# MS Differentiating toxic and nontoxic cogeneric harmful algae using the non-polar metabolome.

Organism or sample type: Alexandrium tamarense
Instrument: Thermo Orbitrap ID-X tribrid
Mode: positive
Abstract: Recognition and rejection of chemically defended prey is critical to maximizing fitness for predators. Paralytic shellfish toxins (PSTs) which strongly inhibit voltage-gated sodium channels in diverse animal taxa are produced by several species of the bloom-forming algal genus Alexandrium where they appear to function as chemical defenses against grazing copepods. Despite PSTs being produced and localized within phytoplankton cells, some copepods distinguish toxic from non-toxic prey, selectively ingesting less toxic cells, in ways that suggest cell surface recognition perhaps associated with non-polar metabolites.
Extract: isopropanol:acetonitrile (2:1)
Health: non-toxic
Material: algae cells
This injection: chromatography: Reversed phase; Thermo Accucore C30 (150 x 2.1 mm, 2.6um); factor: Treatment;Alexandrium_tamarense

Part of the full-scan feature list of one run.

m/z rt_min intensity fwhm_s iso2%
738.603 5.71 6.2e5 4 -
695.570 5.71 5.4e5 4 -
639.496 5.71 4.0e5 4 -
525.547 5.71 3.1e5 7 -
665.512 5.72 1.0e6 3 12
665.533 5.72 5.6e5 3 -
634.541 5.73 1.2e6 5 -
755.591 5.73 1.0e6 4 9
1847.238 5.73 8.4e5 3 102
1058.802 5.73 7.6e5 5 32
1507.155 5.73 5.4e5 3 62
1072.817 5.73 5.0e5 4 -
936.622 5.73 4.1e5 4 -
1016.755 5.73 3.8e5 4 -
1419.043 5.73 3.0e5 4 -
849.517 5.74 1.8e6 4 20
1420.049 5.74 1.4e6 4 54
988.724 5.74 9.1e5 4 22
778.667 5.74 4.6e5 5 -
1528.022 5.74 3.9e5 3 35
688.588 5.74 3.1e5 6 -
733.609 5.74 1.7e6 5 14
173.448 5.74 4.4e5 12 -
950.636 5.74 3.3e5 3 -
834.730 5.74 3.2e5 6 -
1029.518 5.75 5.1e5 8 -
820.714 5.75 4.2e5 5 -
964.531 5.75 3.6e5 6 -
1043.670 5.76 7.4e5 6 -
983.586 5.76 3.3e5 6 35
1877.081 5.76 3.3e5 4 -
1013.640 5.76 3.2e5 10 -
1965.193 5.77 9.5e5 4 -
910.523 5.77 8.1e5 5 -
1029.654 5.77 7.1e5 10 22
1054.684 5.77 6.4e5 4 29
1923.146 5.77 2.9e5 4 -
629.225 5.77 2.9e5 5 -
766.577 5.78 1.3e6 7 24
1900.071 5.78 1.1e6 4 -
1846.063 5.78 9.0e5 3 -
1979.209 5.78 6.0e5 4 -
762.603 5.79 3.6e5 5 -
1038.739 5.80 1.4e6 4 28
686.572 5.80 3.8e5 3 -
1108.818 5.81 1.4e6 4 34
1122.833 5.81 1.1e6 4 22
548.540 5.81 8.7e5 4 -
1066.771 5.81 7.5e5 4 28
812.619 5.82 4.0e5 3 -
667.671 5.82 3.0e5 4 -
588.533 5.83 5.6e5 5 -
806.591 5.84 6.2e5 6 13
644.561 5.84 6.1e5 5 12
540.499 5.84 3.9e5 7 -
653.656 5.84 3.3e5 4 -
672.593 5.84 3.2e5 4 -
649.517 5.85 3.4e5 4 -
545.454 5.85 4.5e5 5 -
998.598 5.85 3.4e5 5 36
984.606 5.86 1.5e6 4 22
568.530 5.86 8.4e5 5 -
610.577 5.86 7.1e5 5 8
763.759 5.86 5.1e5 6 12
1012.637 5.86 3.7e5 11 -
1554.037 5.86 2.8e5 4 62
523.472 5.87 8.1e5 5 9
1208.003 5.87 2.9e5 4 45
615.496 5.88 1.5e6 5 9
608.645 5.88 3.5e5 5 12
575.503 5.88 2.8e5 5 -
507.525 5.89 4.3e5 5 -
974.539 5.89 4.0e5 4 23
594.630 5.89 3.5e5 6 -
648.713 5.92 3.7e5 8 16
865.512 5.97 5.2e5 5 16
762.603 5.97 3.2e5 4 22
893.648 5.98 3.3e5 4 21
958.771 5.99 1.0e6 4 21
972.786 5.99 6.4e5 4 22
916.724 5.99 4.6e5 4 21
888.693 5.99 4.3e5 4 18
917.579 6.02 3.6e5 5 25
393.298 6.05 4.1e5 19 -
1084.839 6.06 3.5e5 5 29
1008.786 6.09 1.6e6 6 24
1022.802 6.09 1.2e6 5 21
938.708 6.09 8.2e5 6 16
966.739 6.09 6.1e5 6 18
943.663 6.09 5.3e5 5 25
1166.754 6.10 3.1e5 6 34
651.532 6.12 6.3e5 4 10
655.671 6.13 8.8e5 4 9
613.624 6.13 3.5e5 4 -
590.548 6.14 2.5e6 4 8
646.577 6.14 8.5e5 5 9
669.687 6.14 5.1e5 4 16
674.608 6.14 4.3e5 5 17
709.586 6.15 5.5e5 4 -
687.604 6.16 5.6e5 5 10
